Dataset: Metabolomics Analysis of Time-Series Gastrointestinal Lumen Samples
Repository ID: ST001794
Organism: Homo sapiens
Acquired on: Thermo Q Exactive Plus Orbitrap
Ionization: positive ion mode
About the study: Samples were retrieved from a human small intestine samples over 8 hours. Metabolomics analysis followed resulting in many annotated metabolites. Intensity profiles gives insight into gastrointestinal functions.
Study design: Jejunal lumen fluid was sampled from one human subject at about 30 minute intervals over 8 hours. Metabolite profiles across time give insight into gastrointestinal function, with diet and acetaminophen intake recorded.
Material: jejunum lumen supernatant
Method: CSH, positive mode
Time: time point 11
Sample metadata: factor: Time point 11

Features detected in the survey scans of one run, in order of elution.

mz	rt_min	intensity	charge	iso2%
538.284	0.44	7.9e5	1	-
565.374	0.44	5.9e5	1	-
561.341	0.44	5.6e5	1	-
496.312	0.44	4.5e5	1	-
475.294	0.44	4.0e5	-	-
351.135	0.44	3.7e5	-	-
385.197	0.44	2.9e5	-	-
158.118	0.44	2.8e5	-	-
492.282	0.44	2.6e5	-	-
285.123	0.44	2.5e5	-	-
299.127	0.44	2.4e5	-	-
167.107	0.44	2.4e5	-	-
301.154	0.44	2.4e5	-	-
746.399	0.44	2.3e5	-	-
208.044	0.44	2.2e5	-	-
219.114	0.44	2.2e5	-	-
314.140	0.44	2.2e5	-	-
215.126	0.44	2.2e5	-	-
286.203	0.44	2.1e5	-	-
575.322	0.44	2.1e5	-	-
309.182	0.44	2.0e5	-	-
246.114	0.44	2.0e5	-	-
269.149	0.44	1.9e5	-	-
242.151	0.44	1.9e5	-	-
269.138	0.44	1.8e5	-	-
299.148	0.44	1.8e5	-	-
432.225	0.44	1.7e5	-	-
285.133	0.44	1.7e5	-	-
316.224	0.44	1.6e5	-	-
267.169	0.44	1.6e5	-	-
137.097	0.44	1.6e5	-	-
243.171	0.44	1.6e5	-	-
306.135	0.44	1.6e5	-	-
341.159	0.44	1.5e5	-	-
217.098	0.44	1.4e5	-	-
283.117	0.44	1.4e5	-	-
265.156	0.44	1.3e5	-	-
395.229	0.44	1.2e5	-	-
207.060	0.45	8.5e5	-	-
170.118	0.45	8.0e5	-	-
340.261	0.45	6.9e5	-	-
188.129	0.45	6.4e5	-	-
226.054	0.45	6.3e5	-	-
577.338	0.45	6.1e5	1	-
581.369	0.45	5.5e5	-	-
318.183	0.45	5.5e5	-	-
342.240	0.45	4.8e5	-	-
193.144	0.45	4.4e5	-	-
203.140	0.45	4.1e5	-	-
188.108	0.45	4.0e5	-	-
235.181	0.45	4.0e5	-	-
155.107	0.45	3.9e5	-	-
329.176	0.45	3.9e5	-	-
306.229	0.45	3.7e5	-	-
367.130	0.45	3.6e5	-	-
491.230	0.45	3.5e5	-	-
331.188	0.45	3.5e5	-	-
197.129	0.45	3.3e5	1	-
302.151	0.45	3.2e5	-	-
217.155	0.45	3.2e5	-	-
233.187	0.45	3.0e5	-	-
202.087	0.45	3.0e5	-	-
123.117	0.45	2.9e5	-	-
169.123	0.45	2.9e5	-	-
272.234	0.45	2.7e5	-	-
211.145	0.45	2.6e5	-	-
144.081	0.45	2.5e5	-	-
142.123	0.45	2.5e5	-	-
209.166	0.45	2.4e5	-	-
183.102	0.45	2.3e5	-	-
494.297	0.45	2.3e5	-	-
166.123	0.45	2.2e5	-	-
144.175	0.45	2.2e5	-	-
290.161	0.45	2.1e5	-	-
488.231	0.45	2.1e5	-	-
597.365	0.45	2.0e5	-	-
200.108	0.45	1.9e5	-	-
272.129	0.45	1.8e5	-	-
184.134	0.45	1.8e5	-	-
506.241	0.45	1.7e5	-	-
154.123	0.45	1.7e5	-	-
153.092	0.45	1.6e5	-	-
202.145	0.45	1.5e5	-	-
411.287	0.45	1.4e5	-	-
290.140	0.45	1.3e5	-	-
376.225	0.45	1.2e5	-	-
207.139	0.45	1.2e5	-	-
565.337	0.45	1.2e5	-	-
217.192	0.46	5.7e5	-	-
186.150	0.46	4.4e5	-	-
593.334	0.46	3.5e5	-	-
270.219	0.46	2.8e5	-	-
328.224	0.46	2.6e5	-	-
407.241	0.46	2.5e5	-	-
288.182	0.46	2.2e5	-	-
515.319	0.46	2.1e5	-	-
559.327	0.46	2.0e5	-	-
151.112	0.46	1.8e5	-	-
246.171	0.46	1.8e5	-	-
170.155	0.46	1.7e5	-	-
